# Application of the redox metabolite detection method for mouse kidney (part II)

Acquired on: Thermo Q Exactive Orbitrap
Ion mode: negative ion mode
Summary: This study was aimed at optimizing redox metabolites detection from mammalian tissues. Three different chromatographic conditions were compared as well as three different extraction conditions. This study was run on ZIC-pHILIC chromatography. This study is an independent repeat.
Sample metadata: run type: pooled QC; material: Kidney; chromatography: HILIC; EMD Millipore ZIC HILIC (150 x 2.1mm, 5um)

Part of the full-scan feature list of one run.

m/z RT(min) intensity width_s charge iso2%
250.145 8.15 8.7e4 7 - -
585.024 8.15 8.7e4 9 - -
353.036 8.15 8.5e4 4 - -
316.068 8.15 7.8e4 12 - -
239.060 8.15 7.8e4 4 - -
659.973 8.15 7.8e4 4 - -
566.040 8.15 7.7e4 4 - -
333.062 8.15 7.6e4 6 - -
678.957 8.17 2.4e5 13 - -
289.037 8.17 5.3e5 15 1 -
214.996 8.17 5.1e5 21 - -
316.971 8.17 3.3e5 16 - -
145.008 8.17 3.2e5 10 - -
334.059 8.17 2.1e5 13 - -
546.958 8.17 1.9e5 15 1 -
463.013 8.17 1.8e5 13 1 -
339.977 8.17 1.6e5 18 - -
144.111 8.17 1.0e5 6 - -
171.066 8.17 9.3e4 9 - -
137.037 8.17 9.2e4 6 - -
200.020 8.17 8.4e4 19 - -
386.140 8.17 8.0e4 12 - -
483.987 8.17 7.5e4 4 - -
117.019 8.20 5.2e5 18 - -
288.041 8.20 1.7e5 6 - -
462.005 8.20 1.6e5 9 - -
531.000 8.20 1.0e5 7 - -
367.015 8.20 7.8e4 7 - -
224.083 8.20 7.6e4 10 - -
96.977 8.22 3.3e5 44 - -
160.025 8.22 2.5e5 21 - -
437.026 8.22 2.3e5 12 - -
323.043 8.22 2.0e5 12 - -
134.047 8.22 1.9e5 21 - -
371.047 8.22 1.6e5 16 - -
317.109 8.22 1.0e5 21 - -
352.094 8.22 1.0e5 12 - -
484.995 8.24 8.2e4 13 - -
144.006 8.25 6.6e5 19 - -
88.040 8.25 3.9e5 21 - -
274.130 8.25 1.8e5 10 - -
380.089 8.25 1.7e5 12 - -
391.065 8.25 1.1e5 10 - -
294.993 8.25 9.3e4 5 - -
86.000 8.25 8.0e4 6 - -
249.025 8.25 7.7e4 6 - -
381.085 8.27 6.4e5 13 1 -
324.099 8.27 4.5e5 15 - -
353.090 8.27 3.3e5 12 1 -
273.109 8.27 1.8e5 12 - -
309.916 8.27 1.2e5 9 - -
594.063 8.27 1.2e5 10 - -
222.992 8.27 1.1e5 6 - -
307.031 8.27 9.5e4 12 - -
169.087 8.27 9.2e4 6 - -
399.096 8.27 8.6e4 15 - -
530.016 8.27 8.1e4 8 - -
282.252 8.27 8.1e4 9 - -
202.973 8.27 7.7e4 7 - -
355.106 8.27 7.5e4 8 - -
336.057 8.29 1.7e5 12 - -
303.120 8.29 8.5e4 12 - -
161.009 8.30 6.2e5 28 - -
133.014 8.30 2.2e5 84 - -
237.124 8.30 1.8e5 36 1 -
335.079 8.30 1.6e5 12 - -
312.168 8.30 1.4e5 12 - -
127.999 8.30 1.4e5 34 - -
169.992 8.30 7.5e4 18 - -
139.985 8.32 7.8e5 6 - -
199.001 8.32 3.2e5 15 - -
183.076 8.32 2.3e5 15 - -
80.965 8.32 2.3e5 50 - -
218.031 8.32 2.2e5 43 - -
125.900 8.32 1.2e5 16 - -
239.060 8.32 8.2e4 6 - -
111.009 8.35 5.1e5 9 - -
372.124 8.35 2.5e5 12 - -
129.092 8.35 2.5e5 115 - -
145.021 8.35 2.2e5 10 - -
166.975 8.35 1.9e5 9 - -
154.015 8.35 1.6e5 22 - -
203.054 8.37 7.0e5 13 - -
219.046 8.37 3.9e5 19 - -
226.039 8.37 1.9e5 33 - -
315.396 8.37 1.4e5 7 3 -
122.968 8.37 1.4e5 21 - -
250.039 8.37 1.3e5 19 - -
133.087 8.37 1.2e5 31 - -
237.029 8.37 1.1e5 8 - -
275.041 8.37 1.1e5 28 - -
114.020 8.37 9.8e4 19 - -
288.120 8.39 4.1e5 13 - -
381.981 8.39 2.8e5 29 - -
285.045 8.39 2.1e5 15 - -
370.141 8.39 1.3e5 10 - -
100.986 8.40 8.6e5 61 - -
371.137 8.40 5.0e5 10 1 -
319.031 8.40 3.0e5 17 1 -
90.971 8.40 3.0e5 53 - -
